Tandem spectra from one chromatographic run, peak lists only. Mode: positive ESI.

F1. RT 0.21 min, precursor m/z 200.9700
{x:70.0655 rel:22 / x:84.0810 rel:5 / x:84.9598 rel:23 / x:102.9703 rel:6 / x:134.9990 rel:23 / x:153.0096 rel:14 / x:162.9940 rel:25 / x:172.9783 rel:9 / x:173.0410 rel:5 / x:174.0616 rel:7 / x:184.0456 rel:16 / x:190.9888 rel:100 / x:191.9899 rel:9 / x:200.9730 rel:19}

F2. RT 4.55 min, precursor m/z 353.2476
{x:83.0857 rel:25 / x:95.0857 rel:22 / x:143.0857 rel:46 / x:157.1013 rel:26 / x:209.1327 rel:24 / x:225.1642 rel:38 / x:235.1485 rel:100 / x:245.1536 rel:33 / x:253.1589 rel:85 / x:271.1693 rel:95 / x:285.1851 rel:29 / x:297.1851 rel:49 / x:317.2266 rel:49 / x:335.2372 rel:81}

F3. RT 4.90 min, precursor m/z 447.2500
{x:193.0907 rel:2 / x:346.7175 rel:3 / x:393.2093 rel:6 / x:411.2223 rel:28 / x:429.2321 rel:26 / x:447.2452 rel:100}

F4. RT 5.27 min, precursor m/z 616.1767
{x:70.0654 rel:2 / x:72.0811 rel:1 / x:86.0965 rel:2 / x:498.1507 rel:16 / x:499.1547 rel:2 / x:557.1642 rel:58 / x:558.1667 rel:9 / x:616.1779 rel:100}

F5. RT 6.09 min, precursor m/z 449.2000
{x:136.9314 rel:16 / x:154.9418 rel:54 / x:166.9598 rel:3 / x:172.9523 rel:92 / x:190.9626 rel:29 / x:192.9574 rel:3 / x:210.9685 rel:47 / x:228.9787 rel:43 / x:246.9882 rel:4 / x:313.2036 rel:4 / x:375.1640 rel:3 / x:393.1752 rel:5 / x:431.1879 rel:10 / x:449.1983 rel:100}

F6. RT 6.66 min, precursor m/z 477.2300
{x:86.0967 rel:4 / x:136.9310 rel:16 / x:154.9419 rel:45 / x:172.9526 rel:95 / x:190.9634 rel:20 / x:192.9577 rel:4 / x:210.9684 rel:49 / x:228.9789 rel:47 / x:246.9893 rel:8 / x:337.2745 rel:9 / x:341.2378 rel:4 / x:421.2052 rel:8 / x:459.2195 rel:8 / x:477.2300 rel:100}

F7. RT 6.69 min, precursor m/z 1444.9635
{x:57.0705 rel:3 / x:62.0605 rel:28 / x:71.0859 rel:3 / x:95.0859 rel:3 / x:155.0106 rel:6 / x:216.0640 rel:3 / x:310.3104 rel:7 / x:341.3057 rel:100 / x:342.3100 rel:6 / x:421.2709 rel:5 / x:464.3141 rel:27 / x:482.3252 rel:47 / x:483.3287 rel:3}

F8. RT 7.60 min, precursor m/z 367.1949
{x:56.9652 rel:11 / x:115.9153 rel:1 / x:138.0549 rel:2 / x:209.0485 rel:2 / x:237.0777 rel:2 / x:367.1949 rel:100}

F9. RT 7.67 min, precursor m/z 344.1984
{x:56.9653 rel:39 / x:61.0896 rel:5 / x:66.9292 rel:8 / x:69.9448 rel:6 / x:171.8943 rel:7 / x:288.6814 rel:8 / x:344.1982 rel:100}

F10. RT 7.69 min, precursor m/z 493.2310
{x:62.9822 rel:33 / x:124.9377 rel:38 / x:156.9640 rel:78 / x:212.9904 rel:9 / x:322.3501 rel:6 / x:461.2049 rel:70 / x:462.2128 rel:10 / x:493.2328 rel:100}

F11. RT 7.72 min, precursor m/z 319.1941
{x:56.9652 rel:13 / x:78.9907 rel:3 / x:128.0078 rel:3 / x:298.9775 rel:3 / x:319.1945 rel:100}

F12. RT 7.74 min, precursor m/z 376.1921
{x:55.9348 rel:6 / x:72.9375 rel:4 / x:72.9757 rel:3 / x:90.9480 rel:3 / x:141.1598 rel:3 / x:277.9892 rel:3 / x:331.1349 rel:7 / x:333.1494 rel:21 / x:334.1595 rel:16 / x:335.1671 rel:100 / x:336.1694 rel:10}

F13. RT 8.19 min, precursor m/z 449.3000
{x:76.8761 rel:4 / x:90.0963 rel:4 / x:95.0860 rel:4 / x:97.0689 rel:4 / x:98.9843 rel:39 / x:155.0106 rel:92 / x:183.0420 rel:100 / x:372.7445 rel:4}

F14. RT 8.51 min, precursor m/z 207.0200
{x:113.9637 rel:3 / x:114.9651 rel:2 / x:115.9643 rel:100 / x:116.0530 rel:4 / x:116.9721 rel:3 / x:131.9745 rel:2 / x:133.9747 rel:31 / x:156.9908 rel:3 / x:165.9910 rel:7 / x:184.0024 rel:13}

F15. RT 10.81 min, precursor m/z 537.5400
{x:62.0334 rel:3 / x:76.9990 rel:3 / x:97.9749 rel:3 / x:120.9810 rel:3 / x:264.2683 rel:4 / x:281.2956 rel:20 / x:282.2791 rel:100 / x:283.2816 rel:4 / x:299.3040 rel:21 / x:302.0083 rel:4}

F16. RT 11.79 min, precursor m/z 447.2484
{x:57.0707 rel:4 / x:71.0859 rel:5 / x:90.9767 rel:10 / x:106.9508 rel:21 / x:134.9821 rel:46 / x:174.9386 rel:7 / x:192.8609 rel:7 / x:242.9259 rel:7 / x:313.2731 rel:26 / x:417.9257 rel:6 / x:447.2495 rel:100}

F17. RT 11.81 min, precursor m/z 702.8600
{x:90.9767 rel:46 / x:158.9643 rel:55 / x:226.9517 rel:100 / x:294.9378 rel:2 / x:362.9269 rel:11}

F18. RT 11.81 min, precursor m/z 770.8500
{x:64.9779 rel:3 / x:71.0309 rel:3 / x:90.9768 rel:41 / x:158.9641 rel:57 / x:189.9429 rel:3 / x:194.1510 rel:4 / x:226.9516 rel:100 / x:351.1468 rel:4 / x:362.9275 rel:14 / x:600.5225 rel:3 / x:701.2532 rel:4 / x:710.0117 rel:3 / x:753.4879 rel:4}

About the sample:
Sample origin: Mus musculus
Acquired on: Q Exactive
Study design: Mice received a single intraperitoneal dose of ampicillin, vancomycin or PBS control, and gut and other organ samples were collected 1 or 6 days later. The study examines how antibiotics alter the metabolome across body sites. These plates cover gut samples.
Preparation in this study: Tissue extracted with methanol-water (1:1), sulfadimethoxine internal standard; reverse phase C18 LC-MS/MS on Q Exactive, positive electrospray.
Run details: extract: methanol-water (1:1); material: jejunum; method: reverse phase C18, positive ESI, Q Exactive
Study: ABX 3D Mouse Plates 1-16
